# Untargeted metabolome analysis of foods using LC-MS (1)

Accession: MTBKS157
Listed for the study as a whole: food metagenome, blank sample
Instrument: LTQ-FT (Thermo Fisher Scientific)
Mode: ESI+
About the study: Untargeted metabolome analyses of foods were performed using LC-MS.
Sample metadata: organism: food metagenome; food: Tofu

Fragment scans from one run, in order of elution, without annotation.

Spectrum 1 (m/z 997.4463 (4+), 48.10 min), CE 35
# Mass;RelativeIntensity
944.368;25
946.310;26
947.070;25
950.889;56
951.682;41
972.958;29
1191.981;29
1200.919;41
1201.564;100
1297.032;34

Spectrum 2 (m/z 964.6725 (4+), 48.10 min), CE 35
# Mass;RelativeIntensity
939.940;15
940.725;26
946.874;14
953.769;22
1185.938;23
1195.390;100
1196.290;54
1253.541;31
1993.229;34
1996.326;49

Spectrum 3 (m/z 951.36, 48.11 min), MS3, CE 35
# Mass;RelativeIntensity
892.859;31
899.796;100
904.325;53
908.800;33
915.995;35
919.281;51
922.638;44
926.478;28
939.056;34
940.349;27

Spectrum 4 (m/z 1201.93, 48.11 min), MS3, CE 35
# Mass;RelativeIntensity
1117.070;22
1124.858;48
1130.145;66
1139.355;100
1140.365;18
1147.236;40
1171.995;25
1181.297;27
1186.380;41
1187.266;71

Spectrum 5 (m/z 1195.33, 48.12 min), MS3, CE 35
# Mass;RelativeIntensity
1140.139;18
1153.225;14
1162.395;15
1166.130;17
1172.007;15
1175.122;16
1176.825;27
1180.293;100
1181.255;34
1185.977;40

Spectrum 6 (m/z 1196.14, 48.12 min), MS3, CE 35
# Mass;RelativeIntensity
1112.117;17
1140.405;44
1149.361;20
1162.605;18
1171.767;52
1175.408;31
1177.161;38
1180.616;100
1181.898;20
1186.064;59

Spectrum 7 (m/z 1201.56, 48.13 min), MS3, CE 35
# Mass;RelativeIntensity
1124.579;28
1129.944;53
1130.681;22
1139.335;100
1140.053;23
1155.499;31
1165.053;22
1180.454;43
1185.723;27
1186.575;79

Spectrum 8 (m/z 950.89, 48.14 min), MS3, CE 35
# Mass;RelativeIntensity
854.854;25
904.624;28
909.119;23
913.372;25
914.627;28
918.736;100
921.929;35
923.478;29
926.834;74
933.597;28

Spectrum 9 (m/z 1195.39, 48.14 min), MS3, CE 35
# Mass;RelativeIntensity
1140.283;51
1150.166;24
1153.118;16
1166.013;18
1171.659;15
1174.626;21
1176.727;38
1180.303;99
1180.967;100
1185.901;62

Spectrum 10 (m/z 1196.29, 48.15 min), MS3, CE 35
# Mass;RelativeIntensity
1140.591;14
1147.194;15
1165.940;13
1166.710;14
1172.442;13
1176.881;17
1177.555;13
1180.703;100
1181.623;33
1186.465;55

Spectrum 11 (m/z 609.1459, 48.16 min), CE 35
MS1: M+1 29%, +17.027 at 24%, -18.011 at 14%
# Mass;RelativeIntensity
296.993;92
339.094;25
369.099;27
381.135;25
423.056;27
441.229;81
446.994;17
590.258;96
591.169;100
600.127;18

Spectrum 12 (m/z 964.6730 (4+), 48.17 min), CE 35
# Mass;RelativeIntensity
933.105;11
940.150;18
953.545;11
954.274;13
1186.248;27
1194.946;16
1195.591;100
1253.360;29
1254.027;11
1971.540;15

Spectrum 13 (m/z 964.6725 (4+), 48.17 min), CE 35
# Mass;RelativeIntensity
936.859;9
940.425;24
946.172;14
953.639;13
1180.936;12
1185.924;18
1186.665;9
1189.686;10
1195.446;100
1253.417;32

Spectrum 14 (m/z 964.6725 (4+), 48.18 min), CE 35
# Mass;RelativeIntensity
940.275;35
942.460;14
954.019;35
1186.091;16
1186.882;13
1195.212;69
1196.070;100
1253.127;20
1254.037;24
1977.511;13

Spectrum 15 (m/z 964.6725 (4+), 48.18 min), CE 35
# Mass;RelativeIntensity
940.289;25
953.512;17
954.339;18
1186.140;15
1195.556;100
1196.553;30
1253.486;31
1979.725;18
1988.656;32
1999.591;14

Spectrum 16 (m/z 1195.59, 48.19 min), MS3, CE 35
# Mass;RelativeIntensity
1111.586;16
1142.374;16
1151.573;17
1156.956;17
1162.262;17
1174.609;26
1175.453;20
1180.394;100
1181.135;59
1185.887;34

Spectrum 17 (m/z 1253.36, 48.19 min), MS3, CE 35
# Mass;RelativeIntensity
868.783;66
1127.691;76
1147.682;89
1150.032;58
1156.358;100
1164.897;55
1172.902;83
1219.219;55
1231.897;89
1238.108;88

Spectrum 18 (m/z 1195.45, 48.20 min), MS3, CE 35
# Mass;RelativeIntensity
1111.797;25
1143.051;19
1151.818;15
1174.068;16
1174.868;15
1176.780;32
1180.232;100
1181.099;57
1185.552;43
1186.193;19

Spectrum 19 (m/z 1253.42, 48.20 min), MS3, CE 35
# Mass;RelativeIntensity
869.762;29
1130.468;29
1150.266;33
1197.767;58
1209.933;37
1210.788;36
1212.606;55
1232.989;55
1238.448;100
1241.542;28

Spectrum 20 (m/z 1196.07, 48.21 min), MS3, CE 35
# Mass;RelativeIntensity
1140.531;22
1149.333;13
1152.088;13
1172.050;18
1174.634;14
1176.854;11
1180.219;37
1180.954;100
1186.166;32
1187.083;13

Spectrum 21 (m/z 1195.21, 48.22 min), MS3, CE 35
# Mass;RelativeIntensity
1140.235;43
1142.786;27
1151.875;30
1162.366;28
1170.878;28
1171.484;19
1174.553;54
1180.175;82
1181.011;100
1186.084;45

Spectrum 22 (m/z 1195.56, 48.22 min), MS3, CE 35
# Mass;RelativeIntensity
1111.918;16
1149.702;21
1151.956;17
1157.238;17
1171.225;29
1172.146;16
1174.925;35
1180.350;100
1181.103;70
1185.853;59

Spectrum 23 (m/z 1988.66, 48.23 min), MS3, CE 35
# Mass;RelativeIntensity
1880.531;68
1929.908;22
1934.213;33
1939.464;84
1942.865;56
1963.688;20
1965.737;100
1972.624;20
1974.238;27
1977.683;74

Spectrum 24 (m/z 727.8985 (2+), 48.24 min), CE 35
# Mass;RelativeIntensity
582.428;9
605.872;9
627.020;43
648.576;18
653.553;21
662.538;100
681.426;10
915.535;16
1016.455;13
1244.589;14

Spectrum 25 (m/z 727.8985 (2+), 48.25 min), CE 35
# Mass;RelativeIntensity
582.349;9
605.833;8
627.093;42
648.665;15
653.969;9
662.556;100
710.267;10
915.488;8
1016.591;10
1123.613;9

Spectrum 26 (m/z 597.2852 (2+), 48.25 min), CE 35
# Mass;RelativeIntensity
509.133;10
522.982;17
531.684;29
574.627;100
579.919;11
583.270;36
876.344;6
916.388;12
1044.345;7
1062.347;64

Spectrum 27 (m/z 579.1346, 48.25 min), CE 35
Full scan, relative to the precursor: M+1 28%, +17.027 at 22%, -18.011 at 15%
# Mass;RelativeIntensity
257.892;11
331.284;25
367.119;10
371.324;11
448.120;13
467.409;15
510.042;15
519.302;19
560.288;41
561.211;100

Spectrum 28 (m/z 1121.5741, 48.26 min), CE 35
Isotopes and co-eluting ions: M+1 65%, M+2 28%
# Mass;RelativeIntensity
678.382;39
767.321;64
778.032;38
877.872;60
878.548;40
976.464;64
990.161;95
1021.850;100
1057.995;91
1095.879;57

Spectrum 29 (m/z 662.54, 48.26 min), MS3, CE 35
# Mass;RelativeIntensity
326.196;43
439.253;33
548.115;42
562.413;27
596.070;25
605.572;24
618.277;24
644.547;79
648.521;51
653.569;100

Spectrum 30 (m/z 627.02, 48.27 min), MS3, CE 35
# Mass;RelativeIntensity
380.339;35
439.355;32
512.980;22
561.271;19
562.428;100
583.451;20
591.563;23
609.327;19
613.024;31
618.114;77

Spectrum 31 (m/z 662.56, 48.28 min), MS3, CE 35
# Mass;RelativeIntensity
326.458;23
411.401;19
439.449;14
550.464;24
605.781;28
627.088;15
644.491;100
645.166;13
648.486;21
653.362;86

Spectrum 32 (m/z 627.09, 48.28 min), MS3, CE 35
# Mass;RelativeIntensity
267.311;14
326.208;12
411.293;15
540.365;12
562.380;65
563.164;32
583.500;15
609.163;17
613.062;32
617.984;100

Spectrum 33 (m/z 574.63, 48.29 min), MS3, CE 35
# Mass;RelativeIntensity
233.229;20
495.366;9
500.203;26
509.277;100
531.810;7
543.479;8
551.672;18
552.528;6
556.963;15
565.857;16

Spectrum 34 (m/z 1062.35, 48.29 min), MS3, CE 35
# Mass;RelativeIntensity
659.385;13
833.473;10
864.449;10
935.517;18
999.255;12
1000.385;16
1017.559;26
1034.407;62
1044.441;100
1045.374;37

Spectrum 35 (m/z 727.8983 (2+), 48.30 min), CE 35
# Mass;RelativeIntensity
326.278;11
469.331;14
626.914;51
648.672;12
653.579;28
662.555;100
681.557;12
915.509;13
1016.506;15
1244.573;14

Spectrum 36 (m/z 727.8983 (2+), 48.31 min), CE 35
# Mass;RelativeIntensity
626.984;29
627.661;11
648.614;10
653.323;9
654.004;9
662.658;100
915.518;11
986.498;9
1016.508;9
1244.759;11

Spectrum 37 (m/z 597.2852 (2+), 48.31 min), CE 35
# Mass;RelativeIntensity
509.133;10
522.969;17
531.728;38
565.901;10
574.636;100
579.664;18
583.281;40
916.408;12
1045.287;9
1062.342;63

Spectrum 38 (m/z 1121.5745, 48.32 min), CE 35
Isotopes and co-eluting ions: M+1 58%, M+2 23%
# Mass;RelativeIntensity
778.161;59
790.389;22
877.193;10
878.246;29
890.115;74
976.670;100
989.720;48
990.331;83
1083.522;9
1090.769;16

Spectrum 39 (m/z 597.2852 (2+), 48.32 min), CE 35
# Mass;RelativeIntensity
509.209;8
523.050;16
531.844;33
574.907;100
579.810;15
583.452;42
588.283;7
916.429;7
1062.370;51
1063.333;15

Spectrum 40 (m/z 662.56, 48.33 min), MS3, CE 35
# Mass;RelativeIntensity
320.196;19
326.360;35
439.340;21
522.384;27
540.175;20
550.548;31
605.686;26
644.518;100
648.490;59
653.560;92

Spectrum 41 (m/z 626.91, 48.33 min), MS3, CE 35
# Mass;RelativeIntensity
211.088;16
251.064;14
326.549;16
411.144;30
522.496;21
540.362;42
548.342;29
562.387;100
613.228;91
617.800;26

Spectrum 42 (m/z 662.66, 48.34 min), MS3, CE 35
# Mass;RelativeIntensity
326.171;40
411.237;23
439.244;21
540.455;54
606.266;39
627.338;41
644.676;73
648.603;39
653.374;100
654.120;32

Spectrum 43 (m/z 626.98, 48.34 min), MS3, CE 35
# Mass;RelativeIntensity
326.115;23
380.296;17
439.155;17
548.719;16
562.822;20
577.472;18
596.047;16
608.907;63
613.084;40
618.153;100

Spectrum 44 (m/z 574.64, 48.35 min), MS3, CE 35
# Mass;RelativeIntensity
233.207;21
495.334;22
500.133;13
507.083;15
509.199;100
523.083;9
539.339;7
551.813;15
556.893;28
565.814;9

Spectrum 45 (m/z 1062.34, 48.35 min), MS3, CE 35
# Mass;RelativeIntensity
757.244;10
785.115;28
882.341;14
935.353;32
974.883;8
1018.311;8
1027.463;8
1034.343;26
1044.406;100
1045.415;43

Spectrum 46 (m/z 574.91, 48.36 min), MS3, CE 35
# Mass;RelativeIntensity
233.022;14
458.556;13
495.581;34
500.274;51
507.477;16
509.315;100
531.958;18
551.825;14
557.124;32
566.232;16

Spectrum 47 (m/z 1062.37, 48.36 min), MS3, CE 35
# Mass;RelativeIntensity
725.224;6
740.201;6
785.347;18
899.237;6
935.546;6
945.447;10
1017.237;14
1034.658;27
1044.296;100
1045.434;47

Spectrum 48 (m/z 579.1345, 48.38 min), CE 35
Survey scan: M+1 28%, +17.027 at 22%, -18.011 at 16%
# Mass;RelativeIntensity
177.176;31
331.062;12
367.077;22
384.988;11
409.955;25
410.992;30
429.044;7
457.211;6
560.312;37
561.098;100

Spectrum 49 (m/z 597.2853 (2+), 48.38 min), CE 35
# Mass;RelativeIntensity
509.142;13
517.779;7
523.023;23
531.736;33
574.649;100
579.655;20
583.278;49
916.306;17
1045.261;12
1062.317;65

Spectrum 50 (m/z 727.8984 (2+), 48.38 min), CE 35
# Mass;RelativeIntensity
582.458;13
627.038;44
653.507;13
662.608;100
828.430;11
915.534;15
986.519;10
1016.618;17
1123.642;10
1244.640;11

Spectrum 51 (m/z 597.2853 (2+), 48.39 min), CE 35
# Mass;RelativeIntensity
509.401;21
523.002;22
531.720;39
532.370;14
574.698;100
575.329;42
579.591;12
583.383;69
1062.353;68
1063.478;25

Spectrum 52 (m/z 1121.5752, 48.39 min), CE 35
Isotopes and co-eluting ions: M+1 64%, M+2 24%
# Mass;RelativeIntensity
878.016;38
989.986;100
1023.462;89

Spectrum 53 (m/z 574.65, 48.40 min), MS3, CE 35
# Mass;RelativeIntensity
477.717;14
486.550;9
495.262;25
500.215;34
509.151;100
511.222;11
529.450;11
539.032;14
543.849;8
556.708;44

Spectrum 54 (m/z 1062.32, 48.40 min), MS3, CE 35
# Mass;RelativeIntensity
713.341;7
785.382;22
882.315;7
935.465;18
999.418;7
1018.388;6
1027.326;17
1034.422;38
1044.515;100
1045.326;19

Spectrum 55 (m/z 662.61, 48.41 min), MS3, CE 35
# Mass;RelativeIntensity
326.286;38
451.415;25
553.853;25
596.967;29
605.830;32
627.166;38
639.943;24
644.745;88
648.288;21
653.511;100

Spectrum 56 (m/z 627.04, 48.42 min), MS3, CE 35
# Mass;RelativeIntensity
249.216;26
267.024;13
326.046;16
421.381;15
540.659;16
548.434;33
562.356;42
609.393;23
612.885;100
618.036;45

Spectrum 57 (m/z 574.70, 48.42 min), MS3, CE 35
# Mass;RelativeIntensity
233.176;11
436.103;10
495.183;27
500.251;23
509.182;100
509.986;13
551.793;51
556.897;25
557.517;13
566.013;27

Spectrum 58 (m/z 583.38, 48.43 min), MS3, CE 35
# Mass;RelativeIntensity
458.633;7
487.309;9
500.062;19
504.156;13
507.224;10
509.191;100
510.004;11
566.018;34
567.773;6
574.877;14

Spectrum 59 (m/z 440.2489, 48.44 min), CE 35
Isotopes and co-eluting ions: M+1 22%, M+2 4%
# Mass;RelativeIntensity
162.888;11
216.919;6
240.801;12
243.062;11
258.936;41
273.045;8
276.938;9
294.904;100
312.804;6
404.763;5

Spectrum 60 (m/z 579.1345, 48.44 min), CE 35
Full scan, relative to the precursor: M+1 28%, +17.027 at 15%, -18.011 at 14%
# Mass;RelativeIntensity
177.128;28
307.197;20
330.982;16
366.999;36
412.971;13
460.919;18
493.530;20
498.096;24
560.385;39
561.090;100
